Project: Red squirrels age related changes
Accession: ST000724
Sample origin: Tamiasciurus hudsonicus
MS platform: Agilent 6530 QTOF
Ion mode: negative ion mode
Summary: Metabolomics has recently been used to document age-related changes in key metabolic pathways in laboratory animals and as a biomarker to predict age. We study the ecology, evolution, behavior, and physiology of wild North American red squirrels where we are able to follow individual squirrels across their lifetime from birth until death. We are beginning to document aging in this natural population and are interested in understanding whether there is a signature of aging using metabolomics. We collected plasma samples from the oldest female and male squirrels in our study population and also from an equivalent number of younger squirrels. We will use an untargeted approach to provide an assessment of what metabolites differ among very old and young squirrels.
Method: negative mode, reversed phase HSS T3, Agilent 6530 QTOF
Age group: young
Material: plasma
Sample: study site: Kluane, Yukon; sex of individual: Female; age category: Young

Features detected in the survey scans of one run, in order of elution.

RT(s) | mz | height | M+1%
1411 | 184.899 | 1.4e3 | -
1412 | 457.234 | 1.8e3 | -
1412 | 316.940 | 1.4e3 | -
1412 | 463.290 | 1.3e3 | -
1412 | 862.574 | 1.3e3 | -
1413 | 748.519 | 1.4e3 | 47
1414 | 758.536 | 1.1e3 | 61
1414 | 478.306 | 1.1e3 | -
1414 | 597.358 | 3.7e3 | -
1414 | 132.942 | 2.0e3 | -
1414 | 607.389 | 2.0e3 | -
1414 | 449.313 | 1.6e3 | -
1414 | 194.925 | 1.5e3 | -
1414 | 599.355 | 1.5e3 | 47
1415 | 433.236 | 4.0e3 | 27
1415 | 945.695 | 3.2e3 | 68
1416 | 955.724 | 2.3e3 | 71
1416 | 846.579 | 2.1e3 | -
1416 | 956.974 | 1.4e3 | -
1416 | 102.950 | 2.8e3 | -
1417 | 768.539 | 3.5e3 | 39
1417 | 778.566 | 1.9e3 | 54
1417 | 148.932 | 1.5e3 | -
1417 | 732.559 | 1.4e3 | -
1417 | 142.928 | 1.1e3 | -
1418 | 477.304 | 3.1e3 | -
1418 | 327.186 | 1.1e3 | -
1418 | 255.233 | 1.9e3 | -
1419 | 567.382 | 1.6e3 | -
1419 | 555.442 | 1.5e3 | -
1420 | 709.507 | 2.7e3 | -
1420 | 787.525 | 2.3e3 | 50
1420 | 474.221 | 2.2e3 | -
1420 | 430.195 | 2.1e3 | -
1420 | 482.331 | 1.4e3 | -
1420 | 447.267 | 1.3e3 | -
1420 | 711.506 | 1.2e3 | 43
1420 | 855.511 | 1.2e3 | 53
1420 | 615.232 | 1.1e3 | -
1420 | 499.227 | 1.1e3 | 30
1420 | 459.227 | 4.2e3 | 32
1420 | 379.282 | 3.9e3 | 24
1420 | 449.197 | 3.7e3 | 17
1420 | 440.223 | 3.6e3 | -
1420 | 749.545 | 2.5e3 | -
1420 | 750.547 | 2.2e3 | 54
1420 | 498.231 | 2.1e3 | -
1420 | 347.271 | 1.6e3 | 25
1420 | 411.220 | 1.6e3 | -
1420 | 357.303 | 1.5e3 | -
1420 | 629.233 | 1.1e3 | -
1420 | 412.219 | 1.1e3 | -
1421 | 447.347 | 1.9e3 | -
1421 | 470.266 | 1.6e3 | -
1421 | 483.328 | 1.4e3 | -
1422 | 489.216 | 1.6e3 | -
1422 | 568.359 | 1.3e3 | -
1423 | 652.455 | 4.5e3 | 37
1423 | 102.950 | 2.8e3 | -
1423 | 569.349 | 1.3e3 | -
1423 | 386.238 | 1.2e3 | -
1424 | 752.544 | 2.7e3 | 45
1425 | 510.268 | 1.8e3 | 44
1425 | 557.458 | 4.8e3 | 47
1425 | 764.531 | 1.8e3 | -
1425 | 718.505 | 1.4e3 | -
1426 | 735.521 | 5.3e3 | 52
1426 | 762.535 | 4.1e3 | -
1426 | 772.556 | 3.2e3 | 47
1426 | 596.293 | 1.9e3 | -
1426 | 871.498 | 1.4e3 | -
1426 | 882.522 | 1.2e3 | -
1426 | 684.411 | 1.1e3 | 48
1426 | 813.537 | 6.0e3 | 43
1426 | 881.523 | 2.8e3 | 49
1426 | 803.514 | 2.1e3 | 56
1426 | 655.385 | 1.5e3 | -
1427 | 352.918 | 2.0e3 | 26
1427 | 509.343 | 1.8e3 | -
1427 | 822.533 | 1.4e3 | 82
1427 | 654.389 | 1.1e3 | -
1427 | 138.895 | 2.5e3 | -
1427 | 891.525 | 1.9e3 | -
1427 | 906.620 | 1.7e3 | 50
1427 | 949.513 | 1.3e3 | 71
1427 | 896.585 | 1.2e3 | -
1427 | 221.901 | 1.1e3 | -
1428 | 174.956 | 5.5e3 | -
1428 | 818.554 | 4.0e3 | 59
1428 | 172.870 | 1.3e3 | -
1428 | 481.330 | 2.8e3 | -
1428 | 833.556 | 2.1e3 | 59
1428 | 755.547 | 1.9e3 | 46
1428 | 886.544 | 1.6e3 | 55
1428 | 428.187 | 1.3e3 | 42
1428 | 967.732 | 1.1e3 | -
1429 | 595.289 | 6.3e3 | -
1429 | 194.923 | 1.2e3 | -
1429 | 775.560 | 1.2e3 | 42
1429 | 750.529 | 3.5e3 | 48
1429 | 760.557 | 2.9e3 | 40
1429 | 611.407 | 1.1e3 | -
1430 | 184.897 | 1.5e3 | -
1430 | 316.938 | 1.2e3 | -
1430 | 99.926 | 1.2e3 | -
1430 | 619.289 | 6.0e3 | -
1431 | 798.527 | 2.5e3 | -
1431 | 798.531 | 2.6e3 | 55
1432 | 620.292 | 2.1e3 | -
1432 | 859.504 | 1.9e3 | 42
1432 | 801.536 | 6.9e3 | 54
1432 | 763.559 | 3.9e3 | 43
1432 | 869.526 | 3.3e3 | 51
1432 | 791.508 | 2.4e3 | 49
1432 | 831.553 | 1.3e3 | 59
1432 | 753.531 | 1.1e3 | 44
1433 | 363.326 | 1.8e3 | -
1433 | 937.513 | 1.6e3 | 52
1433 | 182.899 | 1.4e3 | -
1433 | 155.866 | 1.2e3 | -
1434 | 446.377 | 3.3e3 | 39
1434 | 215.033 | 1.7e3 | -
1434 | 153.868 | 1.5e3 | -
1435 | 98.939 | 2.2e3 | -
1435 | 132.941 | 2.0e3 | -
1435 | 131.047 | 1.4e3 | -
1435 | 661.440 | 1.2e3 | -
1435 | 179.842 | 1.1e3 | -
1435 | 293.179 | 3.5e3 | -
1435 | 165.895 | 2.7e3 | -
1435 | 180.972 | 2.4e3 | -
1435 | 449.364 | 2.4e3 | -
1435 | 310.929 | 1.7e3 | -
1435 | 386.238 | 1.5e3 | 22
1435 | 238.932 | 1.4e3 | -
1435 | 126.881 | 1.3e3 | -
1436 | 248.961 | 5.6e3 | -
1436 | 316.946 | 2.6e3 | -
1436 | 351.186 | 2.5e3 | -
1436 | 110.976 | 2.3e3 | -
1436 | 242.943 | 2.2e3 | -
1436 | 203.885 | 1.8e3 | -
1436 | 378.920 | 1.5e3 | -
1436 | 384.936 | 1.3e3 | -
1436 | 177.845 | 1.3e3 | -
1436 | 205.840 | 3.3e3 | -
1436 | 132.869 | 2.9e3 | -
1436 | 128.879 | 1.3e3 | -
1436 | 211.917 | 1.2e3 | -
1436 | 215.870 | 1.2e3 | -
1436 | 180.899 | 1.1e3 | -
1436 | 396.890 | 1.1e3 | -
1437 | 160.842 | 6.1e3 | 11
1437 | 848.546 | 5.6e3 | 47
1437 | 170.871 | 2.9e3 | -
1437 | 201.889 | 2.4e3 | -
1437 | 172.869 | 2.3e3 | -
1437 | 164.836 | 2.2e3 | -
1437 | 885.550 | 1.7e3 | -
1437 | 838.520 | 1.6e3 | 63
1437 | 916.531 | 1.3e3 | 81
1437 | 306.917 | 1.2e3 | -
1437 | 125.874 | 1.2e3 | -
1437 | 544.450 | 1.1e3 | -
1437 | 766.532 | 1.1e3 | -
1437 | 187.876 | 1.1e3 | -
1437 | 565.370 | 6.0e3 | 43
1437 | 774.530 | 5.8e3 | 42
1437 | 119.908 | 5.6e3 | 13
1437 | 848.542 | 4.4e3 | 60
1437 | 207.836 | 3.9e3 | -
1437 | 764.514 | 1.8e3 | 44
1437 | 179.056 | 1.8e3 | -
1437 | 842.519 | 1.5e3 | 45
1437 | 209.833 | 1.2e3 | -
1437 | 215.867 | 1.1e3 | -
1438 | 786.550 | 2.1e3 | -
1438 | 776.543 | 2.0e3 | -
1438 | 115.956 | 1.4e3 | -
1438 | 376.926 | 2.0e3 | 28
1438 | 171.947 | 1.6e3 | -
1438 | 487.306 | 1.5e3 | -
1438 | 232.927 | 1.1e3 | -
1439 | 218.953 | 3.4e3 | -
1439 | 159.946 | 1.6e3 | -
1439 | 334.951 | 1.1e3 | -
1439 | 362.946 | 5.2e3 | 29
1439 | 348.948 | 3.2e3 | -
1439 | 759.566 | 1.8e3 | -
1440 | 882.506 | 3.4e3 | 60
1440 | 950.494 | 2.3e3 | 48
1440 | 153.869 | 1.6e3 | -
1440 | 954.505 | 1.4e3 | 59
1440 | 885.530 | 1.4e3 | -
1440 | 960.520 | 4.7e3 | 61
1440 | 197.807 | 1.3e3 | -
1441 | 209.921 | 1.3e3 | -
1441 | 338.905 | 1.2e3 | -
1441 | 221.904 | 1.5e3 | -
1441 | 194.925 | 1.2e3 | -
1441 | 187.940 | 1.1e3 | -
1442 | 207.923 | 2.9e3 | -
1442 | 134.865 | 2.2e3 | -
1442 | 481.331 | 1.8e3 | 51
1442 | 746.538 | 1.2e3 | -
1442 | 383.354 | 1.2e3 | -
1442 | 796.567 | 1.1e3 | 74
1443 | 428.187 | 1.6e3 | -
1443 | 164.925 | 1.3e3 | -
1443 | 215.959 | 1.1e3 | -
1443 | 790.521 | 3.3e3 | 46
1443 | 203.972 | 2.7e3 | -
1443 | 858.519 | 2.1e3 | 44
1443 | 936.518 | 1.8e3 | 57
1443 | 898.558 | 1.8e3 | 59
1444 | 854.556 | 2.9e3 | 56
1444 | 951.528 | 2.3e3 | -
1444 | 941.504 | 1.2e3 | -
1444 | 883.540 | 6.4e3 | 55
1444 | 807.526 | 2.5e3 | 48
1444 | 873.512 | 2.5e3 | -
1444 | 836.538 | 1.1e3 | 53
1445 | 580.495 | 1.9e3 | 42
1445 | 878.529 | 1.6e3 | -
1445 | 459.348 | 2.6e3 | -
1445 | 806.532 | 2.4e3 | -
1445 | 957.740 | 1.2e3 | 83
1446 | 507.274 | 2.6e3 | 29
1446 | 820.567 | 2.4e3 | 54
1446 | 687.545 | 2.1e3 | 47
1446 | 877.528 | 2.8e3 | -
1446 | 653.584 | 1.5e3 | 48
1446 | 895.500 | 1.3e3 | 58
1447 | 805.526 | 5.5e3 | -
1447 | 817.561 | 3.9e3 | 25
1447 | 834.521 | 2.7e3 | 36
1447 | 386.237 | 1.2e3 | -
1447 | 945.513 | 1.7e3 | -
1447 | 786.509 | 1.5e3 | -
1447 | 643.553 | 1.3e3 | 46
1448 | 864.536 | 1.4e3 | -
1448 | 942.541 | 2.2e3 | 47
1448 | 164.923 | 1.5e3 | -
1449 | 163.899 | 4.1e3 | -
1449 | 590.490 | 3.9e3 | 45
1449 | 348.952 | 2.2e3 | -
1449 | 121.905 | 1.2e3 | -
1449 | 880.534 | 1.2e3 | 62
1449 | 661.439 | 1.1e3 | -
1449 | 812.545 | 5.6e3 | 49
1449 | 362.946 | 4.3e3 | -
1449 | 119.908 | 3.0e3 | -
1449 | 376.925 | 1.5e3 | 31
1449 | 165.894 | 1.5e3 | -
1449 | 215.957 | 1.3e3 | -
1449 | 880.544 | 1.1e3 | -
1450 | 986.534 | 4.0e3 | 61
1450 | 908.519 | 3.2e3 | 56
1450 | 980.516 | 1.6e3 | 49
1450 | 976.503 | 1.3e3 | 60
1450 | 171.945 | 1.2e3 | -
1450 | 595.375 | 1.3e3 | -
1451 | 778.519 | 1.6e3 | -
1451 | 856.535 | 1.6e3 | -
1451 | 136.862 | 1.1e3 | -
1451 | 491.359 | 6.9e3 | 39
1451 | 526.259 | 2.0e3 | -
1452 | 790.521 | 5.7e3 | 49
1452 | 781.586 | 4.1e3 | 58
1452 | 568.494 | 2.7e3 | 39
1452 | 439.251 | 1.4e3 | 45
1452 | 701.642 | 1.3e3 | -
1452 | 442.255 | 1.2e3 | 35
1452 | 785.687 | 1.1e3 | -
1452 | 375.303 | 1.1e3 | -
1453 | 487.259 | 5.8e3 | 26
1453 | 385.334 | 1.4e3 | -
1453 | 712.493 | 5.0e3 | 41
1453 | 982.748 | 4.3e3 | 63
1453 | 869.539 | 2.4e3 | -
1454 | 792.519 | 2.5e3 | 38
1454 | 720.500 | 1.6e3 | 52
1454 | 806.501 | 1.5e3 | 52
1455 | 956.518 | 1.8e3 | 61
1455 | 765.548 | 1.1e3 | -
1455 | 868.534 | 4.9e3 | -
1456 | 884.521 | 3.6e3 | -
1456 | 841.563 | 2.7e3 | 57
1456 | 962.535 | 4.9e3 | 52
1456 | 231.931 | 3.4e3 | -
1456 | 936.518 | 1.8e3 | 47
1456 | 316.915 | 1.2e3 | -
1457 | 365.342 | 6.3e3 | 31
1457 | 119.908 | 3.6e3 | -
1457 | 952.510 | 1.7e3 | -
1457 | 136.893 | 1.4e3 | -
1457 | 428.191 | 1.2e3 | -
1457 | 102.948 | 1.2e3 | -
1457 | 494.271 | 1.2e3 | -
1457 | 163.898 | 4.6e3 | -
1457 | 362.946 | 4.2e3 | 37
1457 | 538.299 | 3.3e3 | 49
1457 | 838.559 | 1.9e3 | 54
1457 | 165.894 | 1.6e3 | -
1457 | 207.924 | 1.5e3 | -
1457 | 121.905 | 1.4e3 | -
1458 | 144.923 | 6.7e3 | -
1458 | 348.950 | 2.4e3 | -
1458 | 134.891 | 1.7e3 | -
1458 | 844.534 | 1.6e3 | 46
1458 | 776.546 | 6.0e3 | 51
1459 | 885.537 | 3.2e3 | -
1459 | 740.541 | 2.3e3 | -
1459 | 741.547 | 1.9e3 | -
1459 | 159.946 | 1.6e3 | -
1459 | 882.547 | 1.4e3 | 51
1459 | 807.539 | 1.3e3 | 58
1459 | 376.927 | 1.2e3 | -
1459 | 804.536 | 1.1e3 | 57
1459 | 814.560 | 6.1e3 | 51
1460 | 698.912 | 2.1e3 | 14
1460 | 732.497 | 1.2e3 | -
1461 | 986.535 | 2.6e3 | 60
1461 | 115.957 | 1.1e3 | -
1461 | 908.521 | 2.0e3 | 74
1462 | 763.527 | 4.9e3 | -
1462 | 830.562 | 2.2e3 | -
1462 | 944.560 | 1.9e3 | 67
1462 | 866.550 | 1.5e3 | 59
1462 | 980.514 | 1.3e3 | 54
1462 | 219.954 | 1.1e3 | -
1462 | 976.505 | 1.1e3 | 63
1462 | 920.561 | 3.9e3 | 45
1462 | 171.946 | 1.7e3 | -
1462 | 897.560 | 1.2e3 | -
1462 | 136.862 | 1.1e3 | -
1464 | 770.514 | 4.5e3 | 56
1464 | 912.508 | 1.4e3 | 56
1466 | 708.499 | 5.1e3 | 48
1466 | 148.930 | 1.1e3 | -
1466 | 886.441 | 1.1e3 | -
1467 | 939.727 | 1.4e3 | -
1467 | 888.495 | 1.3e3 | -
1467 | 102.937 | 1.2e3 | -
1468 | 684.497 | 1.7e3 | 51
1469 | 619.425 | 2.2e3 | 38
1469 | 305.181 | 1.7e3 | -
1469 | 333.211 | 1.6e3 | -
1469 | 964.737 | 1.5e3 | -
1469 | 862.443 | 1.4e3 | -
1469 | 862.537 | 1.1e3 | -
1469 | 609.397 | 2.3e3 | 41
1469 | 722.661 | 2.1e3 | 48
1469 | 782.500 | 1.5e3 | 43
1469 | 752.533 | 1.3e3 | 51
1470 | 726.522 | 2.2e3 | -
1470 | 888.508 | 1.6e3 | 64
1471 | 814.559 | 4.0e3 | 48
1471 | 860.524 | 2.2e3 | -
1471 | 706.541 | 1.5e3 | -
1471 | 129.936 | 6.5e3 | -
1471 | 938.531 | 2.6e3 | 54
1471 | 836.581 | 2.5e3 | 53
1471 | 362.946 | 1.8e3 | -
1471 | 147.927 | 1.5e3 | -
1471 | 171.946 | 1.3e3 | -
1471 | 932.519 | 1.3e3 | 63
1472 | 231.931 | 2.5e3 | -
1472 | 421.328 | 1.3e3 | -
1472 | 855.582 | 3.9e3 | -
1472 | 710.516 | 2.5e3 | 51
1472 | 988.551 | 1.6e3 | 69
1472 | 910.534 | 1.6e3 | 46
1473 | 353.342 | 2.8e3 | -
1473 | 710.512 | 2.6e3 | 49
1473 | 873.640 | 1.7e3 | 62
1473 | 812.580 | 1.5e3 | 49
1473 | 749.535 | 1.5e3 | 38
1474 | 791.560 | 1.7e3 | -
1475 | 686.513 | 1.4e3 | -
1475 | 776.539 | 1.4e3 | -
1475 | 886.536 | 1.4e3 | -
1475 | 786.564 | 1.3e3 | -
1476 | 724.528 | 5.8e3 | 47
1478 | 914.520 | 1.7e3 | -
1478 | 173.957 | 3.4e3 | -
1478 | 958.534 | 1.3e3 | 69
1479 | 864.572 | 2.6e3 | 49
1479 | 964.549 | 2.3e3 | -
1480 | 911.577 | 1.1e3 | -
1480 | 526.274 | 2.6e3 | -
1481 | 598.497 | 3.7e3 | 39
1481 | 473.400 | 2.7e3 | -
1481 | 914.529 | 1.9e3 | 80
1481 | 517.283 | 1.6e3 | -
1481 | 900.661 | 1.6e3 | -
1481 | 965.558 | 1.4e3 | -
1481 | 866.589 | 1.1e3 | -
1481 | 192.928 | 5.5e3 | -
1481 | 736.527 | 5.3e3 | 50
